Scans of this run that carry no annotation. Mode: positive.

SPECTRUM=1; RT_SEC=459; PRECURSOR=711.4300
mass/charge	I
104.9515	125
343.1697	106
371.2364	109
422.7947	120
450.3831	141
492.8553	123
540.7437	132
551.0169	120
623.3665	114
711.4266	1000
END

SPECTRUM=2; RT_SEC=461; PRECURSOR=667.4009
mass/charge	I
145.0625	70
216.0943	70
325.2161	96
357.2756	90
384.8991	89
465.3123	72
622.0358	119
632.7922	80
664.4567	73
667.4001	1000
END

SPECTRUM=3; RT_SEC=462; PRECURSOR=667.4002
mass/charge	I
80.9495	114
303.2384	106
383.2123	94
447.2205	92
486.8587	95
488.2149	102
512.7611	100
574.1948	92
622.0338	114
667.4023	1000
END

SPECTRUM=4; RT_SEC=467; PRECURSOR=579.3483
mass/charge	I
90.9772	90
155.0324	115
253.9081	80
301.1419	205
337.2046	79
381.2768	83
474.0964	87
520.3602	80
576.4160	106
579.3478	1000
END

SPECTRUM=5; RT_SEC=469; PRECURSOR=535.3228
mass/charge	I
180.9799	137
255.0211	111
284.9917	114
295.2027	121
345.2313	112
362.2260	111
367.8736	112
451.3539	111
532.3901	153
535.3216	1000
END

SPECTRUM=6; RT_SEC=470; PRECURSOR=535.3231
mass/charge	I
164.9275	102
184.0953	112
211.1379	105
284.9313	120
288.8606	104
302.1524	100
303.9519	100
528.7783	109
531.9738	105
535.3242	1000
END

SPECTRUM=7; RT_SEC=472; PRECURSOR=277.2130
mass/charge	I
89.0778	123
98.9744	108
111.0220	100
118.0697	100
121.0304	271
140.9958	97
149.0240	1000
188.9698	108
201.9479	110
217.1270	119
END

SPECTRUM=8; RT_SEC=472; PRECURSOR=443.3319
mass/charge	I
95.0470	83
100.9899	81
160.0397	101
176.7977	77
253.7370	92
267.8411	78
269.1049	76
377.2236	76
377.2619	85
443.3306	1000
END

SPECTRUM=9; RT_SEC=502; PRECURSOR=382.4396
mass/charge	I
98.0924	85
133.0681	105
184.8809	87
213.8994	88
214.2535	169
219.2057	87
223.1464	96
313.9513	87
341.1693	95
382.4403	1000
END

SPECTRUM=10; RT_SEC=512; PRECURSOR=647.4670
mass/charge	I
95.0722	114
184.0730	111
184.8922	308
301.1398	96
339.8269	118
352.8220	108
365.2589	119
516.9016	109
643.9987	144
647.4657	1000
END

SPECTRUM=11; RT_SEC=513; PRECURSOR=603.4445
mass/charge	I
80.9495	95
109.0992	69
184.8896	87
284.8161	70
301.1429	91
325.2804	84
330.2431	69
433.4636	69
601.3251	80
603.4434	1000
END

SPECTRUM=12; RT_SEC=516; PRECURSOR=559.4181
mass/charge	I
184.8918	63
186.8946	69
240.9102	70
241.0070	78
275.0329	65
294.0490	61
319.2604	63
341.2390	73
366.3195	64
559.4177	1000
END

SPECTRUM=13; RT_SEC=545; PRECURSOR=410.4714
mass/charge	I
95.0839	81
119.0481	82
119.0915	102
171.0411	90
179.1846	85
214.2563	129
242.2876	142
323.1617	93
339.1568	104
410.4713	1000
END

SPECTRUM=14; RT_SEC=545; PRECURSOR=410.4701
mass/charge	I
123.9960	85
214.2495	77
240.8778	77
242.2815	138
322.1087	74
327.2231	112
338.1803	87
363.3358	86
406.9205	82
410.4711	1000
END

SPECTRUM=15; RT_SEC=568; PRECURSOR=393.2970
mass/charge	I
149.0235	1000
150.0279	208
151.0267	61
173.0128	43
294.0596	41
324.3348	47
379.1860	52
391.1820	41
391.3214	61
393.2975	234
END

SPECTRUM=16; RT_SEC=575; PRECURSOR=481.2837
mass/charge	I
101.8568	77
184.8854	114
205.1555	75
240.9669	80
243.0481	82
296.1016	84
361.1938	75
379.2572	75
479.3176	76
481.2802	1000
END

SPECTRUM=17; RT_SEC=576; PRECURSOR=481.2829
mass/charge	I
249.0567	136
271.3367	130
337.1571	122
386.2652	128
433.0749	143
461.1322	126
466.4062	130
467.2180	124
478.3276	180
481.2826	1000
END

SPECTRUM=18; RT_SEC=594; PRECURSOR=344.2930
mass/charge	I
135.1209	78
149.1320	74
176.9166	81
230.1611	74
285.2937	86
315.1535	78
328.2626	132
329.2679	164
342.1246	77
344.2937	1000
END

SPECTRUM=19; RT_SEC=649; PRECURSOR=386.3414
mass/charge	I
117.0460	106
121.1044	95
123.1165	89
199.0378	90
293.1130	83
371.3212	83
384.2766	110
384.4294	78
384.7512	79
386.3440	1000
END

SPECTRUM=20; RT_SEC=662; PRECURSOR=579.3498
mass/charge	I
91.9773	117
126.0274	144
155.0349	111
158.9653	118
162.9931	117
166.0989	113
327.2319	237
373.2332	158
484.1653	158
579.3487	1000
END

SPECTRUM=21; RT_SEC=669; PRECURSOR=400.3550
mass/charge	I
107.9666	68
132.9900	72
244.1849	78
259.1554	75
273.1904	68
284.2512	122
297.1703	69
343.2228	131
366.9902	80
400.3578	1000
END

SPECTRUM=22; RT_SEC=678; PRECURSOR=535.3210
mass/charge	I
155.0336	127
156.0764	144
163.0012	116
184.8856	120
279.0468	118
299.1935	122
339.2121	120
405.2942	122
533.3096	153
535.3242	1000
END

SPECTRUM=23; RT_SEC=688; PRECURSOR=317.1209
mass/charge	I
104.0515	144
136.9878	98
145.1035	137
206.9737	99
216.2670	101
233.0812	99
244.1905	117
268.2714	106
315.2320	112
317.1206	1000
END

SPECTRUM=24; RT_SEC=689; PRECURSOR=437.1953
mass/charge	I
162.9960	274
164.0025	140
177.0150	147
216.0743	154
288.1016	140
303.1186	195
309.0230	151
327.2307	274
337.1251	156
437.1954	1000
END

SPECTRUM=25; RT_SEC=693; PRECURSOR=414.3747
mass/charge	I
104.9904	60
119.0830	74
161.1030	57
170.9998	60
195.1172	56
199.1501	58
205.0506	58
344.2243	84
412.2109	73
414.3701	1000
END

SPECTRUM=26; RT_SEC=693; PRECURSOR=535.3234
mass/charge	I
158.9674	149
199.0597	132
216.9752	144
230.9813	127
309.1801	123
334.1750	123
343.2343	149
351.0439	142
479.8409	132
535.3213	1000
END

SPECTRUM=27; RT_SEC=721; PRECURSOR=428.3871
mass/charge	I
158.9622	104
162.0713	42
180.9968	46
193.0117	46
226.8030	55
240.2744	42
293.2072	71
327.2220	49
398.2709	47
428.3890	1000
END

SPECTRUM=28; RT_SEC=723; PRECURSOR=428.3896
mass/charge	I
90.9776	178
158.9650	167
184.9819	102
201.0262	116
261.0638	110
288.1563	96
293.2163	108
385.2950	97
412.3842	145
428.3901	1000
END

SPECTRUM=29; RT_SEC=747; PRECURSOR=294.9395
mass/charge	I
90.9774	93
97.9531	89
115.9641	1000
116.9698	131
117.9609	628
126.9669	96
127.9678	90
158.9631	179
229.9531	201
253.9789	92
END

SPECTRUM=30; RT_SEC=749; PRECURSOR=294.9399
mass/charge	I
90.9738	167
115.9639	1000
117.9587	677
133.9756	149
143.9901	110
171.1510	124
211.9470	127
231.9522	139
247.9686	167
254.1452	114
END

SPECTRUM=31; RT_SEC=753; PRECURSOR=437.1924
mass/charge	I
155.0801	94
162.9983	107
173.0129	94
232.0979	94
255.0624	97
325.2116	292
327.2227	231
349.2110	113
353.2867	98
437.1943	1000
END

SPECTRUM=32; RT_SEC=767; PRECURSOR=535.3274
mass/charge	I
162.9973	162
193.0108	98
217.0695	116
256.0710	100
286.9764	103
311.0924	100
315.1622	98
336.8084	103
355.2568	103
535.3228	1000
END

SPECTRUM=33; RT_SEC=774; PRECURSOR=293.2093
mass/charge	I
115.9642	1000
115.9971	131
116.9741	114
117.9613	484
118.1588	119
119.9547	132
143.0565	114
184.0286	142
229.9591	202
247.9694	166
END

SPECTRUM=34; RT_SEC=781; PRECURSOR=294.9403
mass/charge	I
90.9756	96
115.9644	1000
116.9695	147
117.9597	688
119.9556	192
133.9767	109
135.9703	109
158.9627	134
211.9474	196
215.1260	87
END

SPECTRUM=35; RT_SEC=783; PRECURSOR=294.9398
mass/charge	I
76.8955	91
114.9547	89
115.9633	1000
116.9698	165
117.9611	383
119.9584	111
133.9761	209
135.9710	81
229.9571	127
248.9699	83
END

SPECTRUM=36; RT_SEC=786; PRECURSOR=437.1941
mass/charge	I
166.0841	141
168.9140	143
185.0142	174
225.0399	147
233.0027	216
303.1358	166
319.2654	147
327.2296	177
435.3237	200
437.1922	1000
END

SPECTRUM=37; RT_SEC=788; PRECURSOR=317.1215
mass/charge	I
121.9507	160
133.9295	533
151.9104	150
189.1332	153
204.0815	155
230.2104	167
315.1571	197
315.1808	308
315.2316	153
317.1223	1000
END

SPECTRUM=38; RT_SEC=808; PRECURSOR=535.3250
mass/charge	I
71.0024	108
131.9836	125
301.2155	116
316.8690	120
351.2274	111
383.1907	109
406.7936	146
449.8328	116
510.7713	111
535.3279	1000
END

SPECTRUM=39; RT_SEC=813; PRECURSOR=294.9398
mass/charge	I
115.9640	1000
117.9595	667
119.9551	155
133.9759	434
135.9701	203
158.9649	129
211.9454	200
213.9354	125
229.9635	163
247.9741	140
END

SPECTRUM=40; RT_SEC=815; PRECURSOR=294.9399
mass/charge	I
91.0572	92
115.9639	1000
116.9688	189
117.9597	790
119.9554	147
133.9744	149
135.9721	117
213.9418	117
229.9589	93
247.9651	196
END

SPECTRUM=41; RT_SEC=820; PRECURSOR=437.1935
mass/charge	I
139.0103	162
158.9627	320
173.0103	167
179.0735	112
191.0351	116
284.0974	150
318.1544	117
370.1852	116
435.2205	172
437.1939	1000
END

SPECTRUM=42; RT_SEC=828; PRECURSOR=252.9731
mass/charge	I
49.0566	143
78.9308	139
115.9651	1000
117.9615	569
118.0615	120
119.0659	134
119.9562	287
133.9749	196
212.2472	120
222.1626	127
END

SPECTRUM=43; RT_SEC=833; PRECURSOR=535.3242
mass/charge	I
217.1601	137
235.0461	103
259.1752	113
301.2197	166
321.1505	104
329.1040	120
338.1078	106
395.8068	123
473.4233	111
535.3259	1000
END

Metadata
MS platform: maXis
Run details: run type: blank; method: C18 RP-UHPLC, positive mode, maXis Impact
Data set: Breast Milk metabolomics - Solvent Screen
